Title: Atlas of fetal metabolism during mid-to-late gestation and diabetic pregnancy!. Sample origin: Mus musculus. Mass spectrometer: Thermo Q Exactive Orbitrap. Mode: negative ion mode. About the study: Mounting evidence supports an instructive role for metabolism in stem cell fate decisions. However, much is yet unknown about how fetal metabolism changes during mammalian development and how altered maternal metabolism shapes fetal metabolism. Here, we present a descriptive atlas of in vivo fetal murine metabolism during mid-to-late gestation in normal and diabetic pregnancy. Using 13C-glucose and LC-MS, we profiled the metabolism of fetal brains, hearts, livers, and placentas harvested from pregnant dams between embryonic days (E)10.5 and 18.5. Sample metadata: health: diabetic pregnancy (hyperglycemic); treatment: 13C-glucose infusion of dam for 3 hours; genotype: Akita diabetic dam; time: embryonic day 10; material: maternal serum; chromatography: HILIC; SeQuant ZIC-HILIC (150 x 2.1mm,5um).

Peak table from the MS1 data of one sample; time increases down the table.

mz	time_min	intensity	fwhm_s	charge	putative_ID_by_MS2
123.5431	9.66	5.7e6	15	-
203.0658	9.66	5.2e6	18	1
72.7705	9.66	4.0e6	21	-
427.9630	9.66	2.9e6	37	-
272.0642	9.66	2.7e6	18	-
114.0543	9.66	2.6e6	18	-
247.0921	9.66	2.4e6	18	1
101.0466	9.66	2.1e6	18	-
273.0721	9.66	1.7e6	24	-
720.0528	9.66	1.7e6	24	1
173.0915	9.66	1.7e6	18	-
88.0383	9.66	1.2e6	21	-
116.0336	9.66	1.2e6	18	-
86.0230	9.66	1.1e6	18	-
158.0441	9.66	1.1e6	18	-
231.0606	9.66	9.4e5	18	-
215.0660	9.66	9.2e5	18	-
132.0285	9.66	9.2e5	18	-
100.0387	9.66	9.1e5	18	-
913.2077	9.66	8.9e5	18	1
343.9937	9.66	8.9e5	34	-
173.0551	9.66	8.7e5	18	-
277.0666	9.66	8.6e5	15	-
157.0964	9.66	7.3e5	15	-
290.9509	9.72	1.1e7	18	1
291.2099	9.72	6.4e6	18	-
291.2187	9.72	4.8e6	21	-
291.0553	9.72	3.3e6	18	-
144.9897	9.72	2.3e6	15	-
291.1177	9.72	2.1e6	24	-
291.0507	9.72	2.0e6	24	-
222.4829	9.72	1.2e6	21	1
201.0864	9.72	1.1e6	18	-
145.0286	9.72	6.5e5	24	-
123.0052	9.72	5.9e5	18	-
203.1021	9.72	5.9e5	21	-
291.0161	9.77	2.1e6	28	-
291.1526	9.77	1.7e6	28	-
145.0187	9.77	1.6e6	24	-
145.0567	9.77	1.5e6	21	-
313.0638	9.77	1.1e6	44	1
291.0071	9.77	8.5e5	12	-
292.0349	9.77	8.1e5	24	-
292.1435	9.77	7.1e5	15	-
291.1311	9.81	4.1e6	9	-
291.0414	9.81	7.9e5	12	-
291.0123	9.86	1.5e6	22	-
605.1550	10.02	7.2e5	28	1	C20H30N4NaO16-
254.9804	10.24	4.1e6	20	1
88.9864	10.24	1.1e6	16	-
389.0489	10.30	5.3e6	13	1
194.9258	10.46	4.2e7	16	1
96.9584	10.46	3.0e7	13	1
216.9079	10.46	2.6e6	20	-
314.8754	10.46	1.5e6	17	-
195.9253	10.46	6.1e5	16	-
173.0075	10.63	6.8e6	17	1
129.0176	10.63	2.2e6	20	1
191.0181	10.85	1.0e8	16	1
194.0281	10.85	3.2e6	16	1
111.0071	10.85	3.2e6	16	1
405.0266	10.85	1.9e6	13	1
191.0892	10.90	6.0e5	16	1
213.0001	10.95	5.9e5	40	1
94.9790	11.30	1.4e6	21	-
94.9790	11.54	1.4e6	66	-
166.0527	11.54	9.4e5	111	-
145.0965	12.07	1.0e7	10	1
313.1843	12.12	8.9e5	17	1
116.9269	12.12	7.3e5	41	-
185.0891	12.12	6.9e5	24	1
265.0559	12.12	6.0e5	24	1
173.1027	12.68	1.0e7	20	1
94.9790	12.68	1.4e6	17	-
195.0848	12.68	1.0e6	27	1
369.1961	12.68	7.7e5	20	1	C12H26N8NaO4-
131.0809	12.68	7.5e5	20	1
347.2143	12.68	6.9e5	17	1	C12H27N8O4-
94.9790	12.84	1.4e6	77	-
187.1185	13.08	6.4e5	21	1
238.8905	13.84	1.2e6	21	-
318.8565	14.02	9.1e5	21	-
166.0527	14.08	9.8e5	101	-
166.0527	14.55	1.0e6	32	1
166.0527	14.78	1.0e6	102	-
172.9564	15.25	6.8e5	130	-
94.9790	15.72	1.6e6	148	-
100.9840	16.13	1.8e6	39	-
100.9840	16.47	2.8e7	14	-
122.9505	16.59	8.9e5	23	-
82.9730	16.59	6.5e5	13	-
96.9866	16.65	1.6e6	16	-
237.9308	16.65	1.4e6	23	-
80.0101	16.65	1.2e6	32	-
368.3818	16.65	9.0e5	16	2
123.0014	16.65	7.5e5	22	-
228.8377	16.65	6.1e5	19	-
189.0055	16.65	5.9e5	22	-
188.9377	16.70	9.7e7	23	1
228.9305	16.70	8.9e7	23	1
122.9659	16.70	8.6e7	26	1
294.9022	16.70	5.3e7	19	1
100.9839	16.70	4.9e7	20	1
334.8947	16.70	4.2e7	19	1
400.8659	16.70	4.1e7	19	1
166.9557	16.70	3.1e7	26	1
162.9584	16.70	2.5e7	23	1
206.9484	16.70	2.5e7	23	1
184.9663	16.70	2.0e7	26	1
140.9764	16.70	2.0e7	26	1
312.9128	16.70	1.4e7	19	1
347.8840	16.70	1.3e7	16	1
440.8582	16.70	1.3e7	19	1
144.9737	16.70	1.1e7	29	1
367.8801	16.70	9.7e6	16	1
272.9205	16.70	9.0e6	23	1
506.8293	16.70	7.8e6	19	1
612.7934	16.70	6.5e6	16	1
171.9588	16.70	6.3e6	23	1
546.8219	16.70	3.1e6	16	1
484.8477	16.70	3.0e6	16	1
824.7215	16.70	2.9e6	16	1
277.9234	16.70	2.7e6	23	1
378.8841	16.70	2.6e6	19	-
268.9232	16.70	2.5e6	19	-
145.9818	16.70	2.4e6	26	1
718.7575	16.70	1.5e6	20	1
356.9023	16.70	1.5e6	19	1
314.8984	16.70	1.4e6	16	-
246.9411	16.70	1.2e6	19	-
930.6853	16.70	1.1e6	20	1
348.3858	16.70	1.0e6	16	2
559.8113	16.70	9.7e5	20	-
343.8947	16.70	9.0e5	19	-
401.3678	16.70	7.9e5	16	-
579.8070	16.70	7.5e5	27	-
253.9258	16.70	7.1e5	19	-
665.7753	16.70	7.0e5	30	1
187.9538	16.70	6.4e5	26	1
183.9824	16.70	6.4e5	19	-
453.8476	16.70	6.2e5	16	-
408.8529	16.75	3.1e6	12	-
375.8672	16.75	2.5e6	15	-
99.9999	16.75	1.2e6	25	-
840.6954	16.75	1.0e6	12	-
122.9293	16.75	8.3e5	26	-
165.9717	16.75	7.4e5	22	-
188.8681	16.75	7.1e5	19	-
100.9735	16.75	6.4e5	23	-
416.8399	16.80	1.2e7	12	1
350.8684	16.80	1.2e7	16	1
456.8322	16.80	4.7e6	12	-
355.8712	16.80	3.7e6	15	1
522.8034	16.80	3.3e6	12	-
628.7674	16.80	2.2e6	15	-
500.8218	16.80	1.7e6	12	-
363.8581	16.80	1.6e6	9	-
562.7957	16.80	1.6e6	12	-
394.8579	16.80	1.3e6	16	-
383.8544	16.80	9.5e5	12	-
734.7314	16.80	7.3e5	12	-
122.9794	16.80	6.6e5	29	-
244.9045	16.85	2.6e7	13	1
310.8762	16.85	1.8e7	16	1
432.8136	16.85	6.3e6	13	-
288.8944	16.85	4.4e6	13	-
472.8060	16.85	2.3e6	13	-
538.7772	16.85	2.0e6	13	-
222.9224	16.85	1.3e6	16	-
516.7953	16.85	1.2e6	13	-
372.8762	16.85	1.0e6	16	-
644.7413	16.85	9.9e5	9	-
328.8865	16.85	9.7e5	16	-
434.8114	16.85	7.5e5	13	-
293.8974	16.85	7.3e5	16	-
253.9049	16.85	6.4e5	13	-
204.9118	16.90	4.5e7	16	1
326.8499	16.90	1.1e7	13	1
366.8422	16.90	6.1e6	13	-
448.7876	16.90	4.3e6	13	-
388.8501	16.90	1.3e6	13	-
532.7691	16.90	1.2e6	13	-
178.9324	16.90	1.2e6	16	-
488.7796	16.90	1.2e6	13	-
410.8320	16.90	1.1e6	16	-
187.9328	16.90	1.1e6	19	-
368.8398	16.90	8.8e5	13	-
344.8604	16.90	7.0e5	13	-
266.9125	16.90	5.9e5	16	-
138.9398	16.96	3.6e7	19	1
182.9298	16.96	2.0e7	19	1
260.8786	16.96	1.6e7	16	1
342.8237	16.96	8.4e6	16	1
200.9404	16.96	6.3e6	19	1
304.8682	16.96	4.7e6	16	-
156.9504	16.96	4.3e6	19	-
382.8162	16.96	3.8e6	12	-
464.7612	16.96	2.9e6	12	-
404.8239	16.96	2.2e6	12	-
426.8055	16.96	1.3e6	16	-
